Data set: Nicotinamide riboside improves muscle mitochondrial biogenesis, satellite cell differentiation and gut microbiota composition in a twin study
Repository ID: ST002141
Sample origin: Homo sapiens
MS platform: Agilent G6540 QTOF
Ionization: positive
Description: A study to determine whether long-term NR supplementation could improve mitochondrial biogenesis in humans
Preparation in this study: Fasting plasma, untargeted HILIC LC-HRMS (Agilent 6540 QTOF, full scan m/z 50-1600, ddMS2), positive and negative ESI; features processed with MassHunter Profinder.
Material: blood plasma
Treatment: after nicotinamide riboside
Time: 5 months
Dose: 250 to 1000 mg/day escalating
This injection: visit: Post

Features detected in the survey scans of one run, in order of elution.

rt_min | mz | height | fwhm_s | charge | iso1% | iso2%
10.06 | 123.055 | 5.1e2 | 30 | - | - | -
10.07 | 237.231 | 5.9e2 | 10 | - | - | -
10.07 | 133.076 | 3.8e2 | 5 | - | - | -
10.08 | 111.055 | 9.1e2 | 4 | - | - | -
10.08 | 428.339 | 5.4e2 | 10 | - | - | -
10.08 | 229.199 | 5.2e2 | 16 | - | - | -
10.08 | 226.160 | 4.6e2 | 12 | - | - | -
10.08 | 675.673 | 4.6e2 | 2 | - | - | -
10.08 | 89.060 | 3.9e2 | 4 | - | - | -
10.08 | 452.394 | 3.8e2 | 6 | - | - | -
10.09 | 316.321 | 6.8e2 | 25 | - | - | -
10.09 | 196.128 | 5.1e2 | 2 | - | - | -
10.10 | 139.122 | 8.7e2 | 5 | - | - | -
10.10 | 322.285 | 4.3e2 | 6 | - | - | -
10.10 | 254.159 | 4.0e2 | 7 | - | - | -
10.11 | 123.085 | 8.1e2 | 11 | - | - | -
10.11 | 227.173 | 5.3e2 | 10 | - | - | -
10.12 | 272.232 | 5.2e2 | 7 | - | - | -
10.13 | 141.103 | 4.5e2 | 3 | - | - | -
10.13 | 114.091 | 4.2e2 | 14 | - | - | -
10.14 | 244.191 | 6.6e2 | 8 | - | - | -
10.14 | 226.181 | 5.0e2 | 5 | - | - | -
10.16 | 239.150 | 9.0e2 | 6 | - | - | -
10.16 | 142.097 | 7.3e2 | 7 | - | - | -
10.16 | 279.158 | 6.5e2 | 17 | - | - | -
10.17 | 392.288 | 2.2e3 | 112 | - | - | -
10.17 | 209.136 | 7.0e2 | 9 | - | - | -
10.17 | 143.117 | 6.2e2 | 10 | - | - | -
10.17 | 419.316 | 5.7e2 | 9 | - | - | -
10.17 | 350.327 | 4.9e2 | 6 | - | - | -
10.17 | 90.934 | 4.3e2 | 5 | - | - | -
10.18 | 182.135 | 4.2e2 | 4 | - | - | -
10.18 | 310.310 | 4.2e2 | 12 | - | - | -
10.19 | 340.352 | 4.1e2 | 9 | - | - | -
10.21 | 225.132 | 7.0e2 | 24 | - | - | -
10.21 | 214.253 | 4.9e2 | 7 | - | - | -
10.21 | 273.254 | 4.4e2 | 9 | - | - | -
10.22 | 211.087 | 5.7e2 | 6 | - | - | -
10.22 | 234.955 | 4.3e2 | 10 | - | - | -
10.23 | 222.113 | 1.3e3 | 52 | - | - | -
10.23 | 199.132 | 6.6e2 | 12 | - | - | -
10.23 | 452.395 | 5.0e2 | 16 | - | - | -
10.24 | 235.001 | 6.5e2 | 10 | - | - | -
10.24 | 218.984 | 5.2e2 | 35 | - | - | -
10.24 | 565.567 | 4.1e2 | 9 | - | - | -
10.26 | 512.415 | 7.5e2 | 2 | - | - | -
10.26 | 157.169 | 4.2e2 | 11 | - | - | -
10.26 | 193.930 | 3.8e2 | 11 | - | - | -
10.27 | 272.235 | 4.6e2 | 7 | - | - | -
10.27 | 139.048 | 4.2e2 | 9 | - | - | -
10.27 | 127.085 | 4.1e2 | 7 | - | - | -
10.29 | 237.232 | 6.9e2 | 18 | - | - | -
10.29 | 312.362 | 5.5e2 | 19 | - | - | -
10.29 | 226.162 | 4.5e2 | 4 | - | - | -
10.30 | 227.168 | 4.0e2 | 7 | - | - | -
10.31 | 437.345 | 9.9e2 | 31 | - | - | -
10.31 | 312.238 | 6.0e2 | 10 | - | - | -
10.31 | 340.349 | 4.9e2 | 9 | - | - | -
10.31 | 424.363 | 4.0e2 | 18 | - | - | -
10.32 | 496.420 | 3.8e2 | 9 | - | - | -
10.33 | 393.291 | 5.8e2 | 14 | - | - | -
10.33 | 210.134 | 4.2e2 | 4 | - | - | -
10.34 | 129.102 | 7.6e2 | 5 | - | - | -
10.34 | 350.325 | 7.4e2 | 9 | - | - | -
10.34 | 195.186 | 5.6e2 | 15 | - | - | -
10.34 | 272.235 | 4.0e2 | 4 | - | - | -
10.35 | 196.127 | 9.7e2 | 8 | - | - | -
10.35 | 422.328 | 5.3e2 | 4 | - | - | -
10.35 | 512.415 | 4.1e2 | 4 | - | - | -
10.36 | 227.173 | 6.2e2 | 13 | - | - | -
10.36 | 196.156 | 4.8e2 | 6 | - | - | -
10.38 | 435.322 | 1.2e3 | 79 | - | - | -
10.38 | 132.102 | 1.1e3 | 26 | - | - | -
10.40 | 115.085 | 5.0e2 | 4 | - | - | -
10.41 | 408.368 | 5.1e2 | 9 | - | - | -
10.41 | 103.050 | 4.7e2 | 5 | - | - | -
10.41 | 182.138 | 3.9e2 | 8 | - | - | -
10.42 | 152.118 | 1.4e3 | 16 | - | - | -
10.42 | 281.197 | 8.6e2 | 17 | - | - | -
10.42 | 147.055 | 6.0e2 | 9 | - | - | -
10.42 | 152.099 | 5.0e2 | 6 | - | - | -
10.42 | 214.178 | 4.1e2 | 8 | - | - | -
10.44 | 226.162 | 6.3e2 | 7 | - | - | -
10.45 | 145.076 | 9.2e2 | 4 | - | - | -
10.45 | 197.129 | 4.5e2 | 4 | - | - | -
10.47 | 382.380 | 1.4e3 | 23 | - | - | -
10.47 | 181.133 | 3.8e2 | 6 | - | - | -
10.48 | 112.039 | 7.8e2 | 26 | - | - | -
10.48 | 279.158 | 5.9e2 | 7 | - | - | -
10.48 | 209.103 | 3.8e2 | 12 | - | - | -
10.49 | 295.212 | 1.4e3 | 24 | - | - | -
10.49 | 296.213 | 5.3e2 | 4 | - | - | -
10.50 | 210.134 | 3.9e2 | 13 | - | - | -
10.51 | 437.347 | 9.9e2 | 18 | - | - | -
10.51 | 244.190 | 8.3e2 | 14 | - | - | -
10.51 | 225.129 | 8.1e2 | 9 | - | - | -
10.51 | 203.063 | 5.9e2 | 9 | - | - | -
10.52 | 178.109 | 3.9e2 | 8 | - | - | -
10.53 | 336.321 | 7.2e2 | 6 | - | - | -
10.53 | 157.170 | 5.4e2 | 13 | - | - | -
